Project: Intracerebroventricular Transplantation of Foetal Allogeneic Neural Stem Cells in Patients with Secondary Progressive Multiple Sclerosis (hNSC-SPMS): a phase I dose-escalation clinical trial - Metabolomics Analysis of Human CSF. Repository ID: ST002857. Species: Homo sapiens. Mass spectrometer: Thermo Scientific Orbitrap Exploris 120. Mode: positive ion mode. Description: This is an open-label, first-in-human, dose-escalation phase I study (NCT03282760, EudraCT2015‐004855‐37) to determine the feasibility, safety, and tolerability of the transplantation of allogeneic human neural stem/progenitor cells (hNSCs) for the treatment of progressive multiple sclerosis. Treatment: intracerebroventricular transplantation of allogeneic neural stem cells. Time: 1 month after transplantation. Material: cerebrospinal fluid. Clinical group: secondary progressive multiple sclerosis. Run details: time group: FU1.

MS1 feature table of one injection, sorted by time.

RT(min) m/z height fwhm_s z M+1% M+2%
2.56 392.3137 3.5e5 1 - - -
2.56 375.2506 2.6e5 1 1 13 -
2.56 503.3558 1.4e5 1 - - -
2.56 808.0770 1.3e5 6 - - -
2.56 370.3317 9.1e4 1 - - -
2.56 493.0427 7.9e4 1 - - -
2.56 555.1764 5.1e4 5 - - -
2.56 113.0711 4.7e5 1 - - -
2.56 124.0871 3.4e5 1 - - -
2.56 390.2979 3.1e5 3 1 24 -
2.56 363.2507 2.0e5 1 - - -
2.56 278.2479 1.4e5 3 - - -
2.56 539.0484 1.3e5 1 - - -
2.56 87.0918 1.1e5 1 - - -
2.56 632.1537 1.0e5 1 - - -
2.56 713.1257 1.0e5 2 - - -
2.56 638.1101 8.5e4 1 - - -
2.56 368.3160 6.8e4 1 - - -
2.56 523.1829 6.7e4 1 - - -
2.57 334.3105 1.0e5 1 - - -
2.57 706.1728 6.8e4 1 - - -
2.57 459.3294 2.3e5 1 - - -
2.57 454.2778 1.6e5 1 - - -
2.57 172.1332 9.9e4 1 - - -
2.58 415.3032 4.6e5 1 - - -
2.58 508.1890 4.4e5 2 - - -
2.58 877.5736 1.7e5 1 - - -
2.58 806.5674 8.4e5 3 1 46 -
2.58 470.0897 7.9e5 2 1 33 25
2.58 177.0397 5.1e5 2 - - -
2.58 816.5876 4.0e5 1 1 37 -
2.58 300.0609 3.1e5 2 - - -
2.58 359.0285 3.1e5 2 - - -
2.58 191.0709 3.0e5 1 - - -
2.58 790.5726 2.9e5 2 - - -
2.58 301.0585 2.9e5 2 - - -
2.58 338.1089 2.7e5 2 - - -
2.58 519.1387 2.6e5 1 - - -
2.58 341.2663 2.5e5 2 - - -
2.58 147.0641 2.5e5 2 - - -
2.58 331.2842 2.4e5 2 - - -
2.58 270.9777 2.3e5 2 - - -
2.58 856.5830 2.1e5 2 - - -
2.58 357.0668 2.1e5 2 - - -
2.58 147.0663 2.1e5 2 - - -
2.58 249.0585 1.9e5 2 - - -
2.58 780.5517 1.7e5 2 - - -
2.58 242.0738 1.6e5 2 - - -
2.58 169.0346 1.6e5 2 - - -
2.58 382.0445 1.5e5 2 - - -
2.58 329.1595 1.4e5 7 - - -
2.58 207.0867 1.4e5 2 - - -
2.58 225.0429 1.3e5 3 - - -
2.58 217.1046 1.1e5 3 - - -
2.58 383.2042 1.1e5 4 - - -
2.58 813.6851 9.1e4 4 - - -
2.58 250.0557 8.8e4 2 - - -
2.59 322.0778 8.6e5 2 1 18 -
2.59 484.1508 5.8e5 2 - - -
2.59 150.0444 4.6e5 2 - - -
2.59 73.0465 3.5e5 2 - - -
2.59 264.0902 2.7e5 2 - - -
2.59 713.1068 2.5e5 1 1 44 -
2.59 375.0951 2.2e5 2 - - -
2.59 469.0835 1.9e5 2 - - -
2.59 283.0483 1.5e5 2 - - -
2.59 517.0500 1.5e5 1 - - -
2.59 792.5872 1.1e5 3 - - -
2.59 797.0847 1.0e5 7 - - -
2.59 168.0550 8.1e5 2 - - -
2.59 174.0401 3.3e5 2 - - -
2.59 207.0330 2.8e5 2 - - -
2.59 282.0508 2.4e5 1 - - -
2.59 509.1888 1.7e5 2 - - -
2.59 809.0847 1.5e5 2 - - -
2.59 835.6651 9.1e4 3 - - -
2.59 82.0482 9.1e4 4 - - -
2.60 80.0369 3.4e5 3 - - -
2.60 140.0683 3.0e5 2 - - -
2.60 374.3031 2.6e5 1 - - -
2.60 69.0447 2.3e5 2 - - -
2.60 413.0905 1.6e5 7 - - -
2.60 794.5676 1.5e5 3 - - -
2.60 820.5827 1.4e5 1 - - -
2.60 791.5764 1.0e5 3 - - -
2.60 67.0416 6.9e4 5 - - -
2.60 770.8511 6.7e4 2 - - -
2.60 931.2048 5.1e5 2 1 69 75
2.60 853.2313 4.5e5 2 1 61 32
2.60 917.1533 4.1e5 2 - - -
2.60 918.1536 3.9e5 1 1 77 31
2.60 303.2530 3.8e5 1 - - -
2.60 851.5581 2.2e5 3 - - -
2.60 705.2120 2.0e5 4 - - -
2.60 812.6150 1.9e5 2 - - -
2.60 437.1937 1.7e5 2 - - -
2.60 325.2352 1.1e5 1 - - -
2.61 285.2424 3.5e5 1 - - -
2.61 283.2243 3.1e5 1 - - -
2.61 425.3240 1.7e5 1 - - -
2.61 927.2504 9.3e4 1 1 77 -
2.61 702.2140 8.3e5 5 1 55 -
2.61 561.1110 4.4e5 2 1 44 23
2.61 340.3575 3.1e5 4 - - -
2.61 284.3312 1.5e5 9 - - -
2.61 270.2792 5.5e5 1 - - -
2.61 87.0918 3.0e5 2 - - -
2.61 101.0712 1.9e5 1 - - -
2.61 913.1985 1.5e5 5 - - -
2.61 556.1558 1.4e5 2 1 49 27
2.61 693.4766 1.1e5 2 1 32 -
2.61 100.0759 1.1e5 3 - - -
2.61 706.2108 8.0e4 4 - - -
2.61 82.0527 6.7e4 4 - - -
2.61 668.1774 5.2e4 3 - - -
2.62 545.0796 4.2e5 1 1 31 21
2.62 540.1241 1.6e5 1 - - -
2.62 649.4505 1.6e5 2 1 41 -
2.62 311.2194 1.6e5 1 - - -
2.62 523.0973 7.0e4 2 - - -
2.62 679.4187 1.6e5 1 - - -
2.62 122.9697 7.6e4 4 - - -
2.62 424.2720 7.0e4 1 - - -
2.63 355.0699 7.4e5 1 1 18 19
2.63 613.1479 5.6e5 1 1 48 30
2.63 711.1280 4.0e5 1 1 40 30
2.63 373.0806 2.8e5 1 - - -
2.63 783.1669 1.8e5 2 1 76 61
2.63 651.1037 1.4e5 1 - - -
2.63 447.1002 1.3e5 1 - - -
2.63 835.1240 1.3e5 3 1 67 -
2.63 644.4948 1.3e5 2 1 47 -
2.63 657.1118 1.3e5 1 - - -
2.63 521.1183 1.2e5 1 - - -
2.63 706.1726 1.0e5 1 - - -
2.63 232.1696 7.6e4 1 - - -
2.63 572.1505 7.5e4 2 1 46 -
2.63 228.2322 8.5e5 1 1 16 -
2.63 605.4241 3.0e5 2 1 36 -
2.63 131.9618 6.5e4 5 - - -
2.63 538.1815 6.4e4 2 - - -
2.63 779.2129 6.1e4 2 1 75 -
2.64 600.4687 2.4e5 2 1 47 -
2.64 423.3083 2.3e5 3 1 27 -
2.64 914.1958 1.4e5 4 1 58 -
2.64 555.1764 8.2e4 2 - - -
2.64 649.1244 7.1e4 1 - - -
2.64 912.1977 1.8e5 5 - - -
2.64 632.1539 1.6e5 1 - - -
2.64 745.1543 8.2e4 4 - - -
2.64 737.5034 7.4e4 1 - - -
2.64 577.1059 7.3e4 1 - - -
2.65 637.3059 7.5e5 1 1 33 -
2.65 561.3977 6.5e5 2 1 30 -
2.65 145.9792 4.0e5 5 - - -
2.65 700.3145 3.4e5 1 1 38 -
2.65 727.2755 2.7e5 1 1 37 -
2.65 713.1073 2.0e5 1 - - -
2.65 682.3636 1.3e5 1 1 66 -
2.65 350.3054 1.1e5 2 - - -
2.65 110.5217 5.8e4 3 - - -
2.65 556.4422 4.3e5 2 1 31 -
2.65 167.0554 2.9e5 4 - - -
2.65 372.2874 2.7e5 2 1 33 -
2.65 112.0181 7.1e4 8 - - -
2.66 105.9537 6.0e5 5 - - -
2.66 147.9773 2.0e5 5 - - -
2.66 89.5068 1.6e5 4 - - -
2.66 688.5209 8.2e4 2 - - -
2.66 767.1368 6.7e4 7 - - -
2.66 763.1810 6.1e4 5 - - -
2.66 768.1372 5.4e4 3 1 75 -
2.66 512.4160 6.8e5 2 1 34 -
2.66 613.1479 4.5e5 2 1 49 -
2.66 651.1038 2.3e5 1 1 66 46
2.66 658.2058 1.4e5 2 1 56 38
2.66 616.1456 5.7e4 3 - - -
2.66 657.1122 1.9e5 1 1 52 34
2.67 468.3897 8.4e5 2 1 19 -
2.67 254.2479 3.5e5 1 1 19 -
2.67 247.1666 3.3e5 12 - - -
2.67 430.3893 7.3e4 4 - - -
2.67 326.3054 5.8e4 3 - - -
2.67 772.0775 5.7e4 5 - - -
2.68 553.2565 6.3e5 1 1 33 -
2.68 424.3635 4.8e5 2 1 28 -
2.68 713.1075 4.2e5 1 1 59 43
2.68 380.3371 3.2e5 2 - - -
2.68 531.2745 2.8e5 1 1 28 -
2.68 548.3010 2.7e5 1 1 49 -
2.68 605.4241 2.6e5 1 - - -
2.68 708.1516 2.0e5 1 - - -
2.68 600.4687 1.9e5 1 1 32 -
2.68 794.5688 1.4e5 4 - - -
2.68 158.0964 1.3e5 12 - - -
2.68 348.2874 1.2e5 3 - - -
2.68 100.1123 8.8e4 12 - - -
2.68 363.3106 8.5e4 2 - - -
2.68 862.1809 7.9e4 7 - - -
2.68 797.5895 7.5e4 4 2 80 -
2.68 576.3326 6.9e4 1 - - -
2.68 820.0774 6.0e4 6 - - -
2.68 734.5703 5.3e4 14 - - -
2.68 199.1805 5.1e4 5 - - -
2.68 278.2477 5.1e4 2 - - -
2.68 545.0797 4.3e5 1 1 53 22
2.68 427.3031 4.0e5 1 1 21 -
2.68 795.5746 3.0e5 3 - - -
2.68 808.0770 1.6e5 3 - - -
2.68 783.0692 1.5e5 4 - - -
2.68 655.1044 1.3e5 1 - - -
2.68 821.0854 1.3e5 1 1 40 -
2.68 900.5706 1.2e5 4 - - -
2.68 540.1242 1.1e5 1 1 48 -
2.68 811.6693 8.7e4 7 1 51 -
2.68 695.0970 8.1e4 2 - - -
2.68 810.0923 6.4e4 7 - - -
2.68 763.5951 5.5e4 14 - - -
2.69 561.3976 4.0e5 1 - - -
2.69 763.0842 3.7e5 1 1 56 44
2.69 690.1416 1.5e5 1 1 58 -
2.69 622.0780 7.6e4 5 - - -
2.69 242.2115 7.0e4 2 - - -
2.69 717.0791 6.4e4 1 - - -
2.69 113.0711 6.5e5 1 - - -
2.69 135.0030 4.8e5 2 - - -
2.69 124.0871 3.9e5 1 - - -
2.69 171.9430 3.3e5 1 - - -
2.69 785.5896 3.2e5 9 - - -
2.69 392.3137 2.6e5 2 1 20 -
2.69 118.0864 2.5e5 19 - - -
2.69 83.0605 2.0e5 1 - - -
2.69 561.1112 1.5e5 1 - - -
2.69 173.9412 1.5e5 1 - - -
2.69 228.2322 1.2e5 1 - - -
2.69 742.5753 9.2e4 4 1 46 -
2.69 796.6218 8.7e4 3 - - -
2.69 744.5911 7.3e4 4 1 46 -
2.69 772.5848 6.5e4 3 1 43 -
2.69 746.6065 5.5e4 5 - - -
2.69 818.6031 5.4e4 9 - - -
2.69 731.6069 5.1e4 15 - - -
2.70 336.1299 8.7e5 2 - - -
2.70 341.2663 6.3e5 2 - - -
2.70 517.3714 5.5e5 1 - - -
2.70 281.0510 3.9e5 2 - - -
2.70 322.0778 3.8e5 2 - - -
2.70 427.2456 3.2e5 1 - - -
2.70 300.0609 2.1e5 1 - - -
2.70 316.0919 2.1e5 2 - - -
2.70 773.0739 1.5e5 1 1 65 49
2.70 337.1289 1.4e5 1 - - -
2.70 228.1958 1.3e5 2 - - -
2.70 769.5941 1.3e5 5 - - -
2.70 314.1127 1.3e5 2 - - -
2.70 397.2925 1.2e5 1 - - -
2.70 338.1266 1.2e5 1 - - -
2.70 789.6190 9.4e4 2 - - -
2.70 360.3627 9.0e4 5 - - -
2.70 264.0902 8.5e4 2 - - -
2.70 213.1418 8.2e4 8 - - -
2.70 282.0505 7.9e4 2 - - -
2.70 335.0959 7.5e4 1 - - -
2.70 184.9855 6.5e4 9 - - -
2.70 759.5735 6.4e4 4 - - -
2.70 338.1092 6.3e4 1 - - -
2.70 323.0769 5.7e4 1 - - -
2.70 796.0768 2.3e5 4 - - -
2.70 809.0844 1.1e5 5 - - -
2.70 785.0862 9.2e4 3 - - -
2.70 499.1284 8.9e4 1 - - -
2.70 819.5749 6.1e4 6 - - -
2.70 829.5683 5.7e4 5 2 99 -
2.70 798.5976 5.3e4 4 - - -
2.70 799.5775 5.0e4 3 - - -
2.71 570.1712 5.5e5 1 1 45 32
2.71 468.3897 3.4e5 1 1 23 -
2.71 521.1185 1.9e5 1 - - -
2.71 523.0978 7.7e4 2 - - -
2.71 229.1410 5.8e4 12 - - -
2.71 488.8728 5.8e4 14 - - -
2.71 859.1841 6.5e5 6 1 56 26
2.71 376.3187 6.5e5 1 1 21 -
2.71 336.3262 4.9e5 1 1 25 -
2.71 505.0871 2.1e5 2 1 38 20
2.71 637.1270 1.8e5 3 1 46 -
2.71 818.1929 1.6e5 5 - - -
2.71 880.2605 7.3e4 3 1 64 -
2.72 113.0711 8.4e5 1 - - -
2.72 425.1096 7.7e5 1 1 30 17
2.72 83.0605 6.3e5 2 - - -
2.72 124.0871 5.2e5 1 - - -
2.72 102.1279 2.5e5 15 - - -
2.72 424.3634 2.2e5 2 - - -
2.72 87.0918 2.0e5 1 - - -
2.72 819.1907 1.5e5 3 1 55 -
2.72 420.1540 1.2e5 1 - - -
2.72 88.0758 7.4e4 11 - - -
2.72 763.0839 3.5e5 1 1 47 -
2.72 403.1275 2.2e5 1 - - -
2.72 655.1042 1.8e5 2 1 52 29
2.72 690.1412 1.0e5 2 - - -
2.72 350.3054 6.5e4 1 - - -
2.73 263.2370 5.4e5 1 1 22 -
2.73 380.3371 4.3e5 1 1 16 -
2.73 817.1933 2.5e5 5 - - -
2.73 363.3105 1.1e5 1 - - -
2.73 372.2874 9.9e4 2 - - -
2.73 776.2331 5.1e4 3 1 52 -
2.73 245.2265 1.0e5 1 - - -
2.74 845.1135 4.9e5 2 1 68 53
2.74 840.1578 3.1e5 2 1 63 54
2.74 319.2844 1.3e5 1 - - -
2.74 630.1928 6.8e4 7 - - -
2.74 336.3111 2.0e5 1 - - -
2.74 621.0777 1.4e5 4 - - -
2.74 304.2999 8.0e4 8 - - -
2.74 387.3106 7.2e4 2 - - -
2.74 495.2906 7.0e4 1 - - -
2.75 80.0495 6.7e5 12 1 6 -
2.75 88.1122 8.0e4 12 - - -
2.75 616.1224 6.5e4 6 - - -
2.75 105.9536 4.3e5 4 - - -
2.75 348.2873 2.0e5 1 - - -
2.75 326.3054 6.4e4 2 - - -
2.76 141.1023 8.0e4 4 - - -
2.76 813.6199 6.5e4 6 - - -
2.76 875.1782 6.2e4 5 - - -
2.76 795.2063 5.5e4 2 1 74 -
2.76 319.2994 5.0e4 1 - - -
2.76 297.2400 4.5e5 2 1 17 -
2.76 876.2674 3.3e5 3 1 62 25
2.76 818.2140 3.1e5 4 1 46 -
2.76 871.1810 3.1e5 4 1 89 -
2.76 878.2849 2.8e5 4 1 81 66
2.76 785.1468 2.0e5 2 - - -
2.76 593.1580 1.9e5 5 1 54 27
2.76 786.1474 1.7e5 1 1 68 -
2.76 780.1910 1.1e5 1 - - -
2.76 658.5104 9.1e4 2 - - -
2.76 782.1895 8.5e4 4 1 57 40
2.76 668.1777 8.0e4 3 1 53 -
2.76 799.1623 7.5e4 2 1 75 58
2.76 153.1386 7.1e4 4 - - -
2.76 623.0755 5.3e4 8 - - -
2.76 841.1830 5.3e4 1 - - -
2.77 83.0605 7.3e5 1 - - -
2.77 113.0711 6.9e5 2 - - -
2.77 124.0871 6.1e5 1 - - -
2.77 87.0918 2.1e5 2 - - -
2.77 101.0712 1.5e5 1 - - -
2.77 663.4661 1.4e5 3 1 47 -
2.77 82.0526 6.9e4 2 - - -
2.77 125.0711 6.0e4 9 - - -
2.77 165.1134 5.9e4 3 - - -
2.78 103.9555 8.5e5 2 - - -
2.78 877.1889 5.0e5 5 1 80 -
2.78 614.4843 2.1e5 2 1 34 -
2.78 873.1797 2.0e5 5 1 53 -
2.78 427.2456 9.1e4 2 - - -
2.78 356.0693 7.8e4 3 - - -
2.78 515.3558 5.9e4 1 - - -
2.78 840.1816 5.9e4 3 - - -
2.78 702.2141 6.4e5 3 1 64 46
2.78 817.2135 6.4e5 4 - - -
2.78 716.2296 4.7e5 2 1 51 34
2.78 721.1852 3.6e5 2 1 63 40
2.78 170.0964 1.1e5 11 - - -
2.78 308.0257 1.1e5 3 - - -
2.78 471.3296 8.3e4 1 - - -
2.78 820.2116 6.6e4 3 - - -
2.78 248.1699 6.5e4 12 - - -
2.78 863.2013 5.0e4 2 - - -
2.79 570.4579 2.8e5 1 1 32 -
2.79 565.0820 1.5e5 1 - - -
2.79 629.0986 1.3e5 1 1 57 -
2.79 122.0966 5.1e4 11 - - -
2.79 540.1242 4.3e5 1 1 44 29
2.79 523.0975 3.5e5 1 1 35 29
2.79 469.3137 3.5e5 1 1 30 -
2.79 312.3261 1.3e5 3 - - -
2.79 427.3031 1.1e5 1 - - -
2.79 923.1942 1.0e5 5 1 73 -
2.79 228.2323 5.7e4 1 - - -
2.79 619.4396 3.7e5 2 1 29 -
2.79 613.0671 1.2e5 1 1 37 -
2.79 697.0760 6.4e4 1 - - -
2.80 80.9479 9.4e4 2 - - -
2.80 383.2770 6.8e4 2 - - -
2.80 834.6546 6.0e4 4 - - -
2.80 339.1577 5.4e4 1 - - -
2.80 942.5424 5.0e4 1 1 64 -
2.80 401.0754 6.9e5 2 1 22 19
2.80 135.0030 6.9e5 2 - - -
2.80 876.5706 5.8e5 1 1 53 21
2.80 498.9013 5.6e5 8 - - -
2.80 790.5726 5.4e5 2 1 37 26
2.80 429.0888 5.4e5 2 1 29 23
2.80 391.0912 5.2e5 2 1 18 17
2.80 415.0368 5.2e5 2 1 27 25
